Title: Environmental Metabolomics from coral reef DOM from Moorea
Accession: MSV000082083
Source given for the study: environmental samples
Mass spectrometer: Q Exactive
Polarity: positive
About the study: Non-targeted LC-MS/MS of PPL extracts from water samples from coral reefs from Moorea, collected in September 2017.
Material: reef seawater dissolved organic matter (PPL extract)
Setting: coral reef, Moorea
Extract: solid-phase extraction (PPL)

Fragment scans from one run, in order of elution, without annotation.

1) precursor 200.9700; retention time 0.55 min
84.960|22
105.003|15
116.988|43
134.999|258
144.983|28
153.010|116
154.967|11
162.994|269
172.978|120
182.961|15
190.989|999
200.973|251

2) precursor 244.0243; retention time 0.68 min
82.014|117
100.024|363
118.035|83
161.970|22
179.981|999
197.992|883
202.997|142
221.008|58

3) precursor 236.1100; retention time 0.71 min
84.960|37
101.025|33
117.055|33
120.957|50
159.066|999
176.914|38
179.982|47
180.982|114
194.925|130
198.993|128
212.892|54
212.936|77
230.902|36
230.951|36

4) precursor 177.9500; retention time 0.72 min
88.022|284
100.024|33
105.034|19
118.086|179
124.976|24
136.922|71
147.992|18
150.016|19
150.026|53
150.092|23
154.932|197
156.998|27
160.076|25
172.943|999

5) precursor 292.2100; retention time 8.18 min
115.076|130
274.253|25
292.206|999

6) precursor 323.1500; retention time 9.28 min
113.059|5
193.014|14
251.126|100
323.147|999

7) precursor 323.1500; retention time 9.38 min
193.084|7
251.126|176
300.061|7
323.147|999
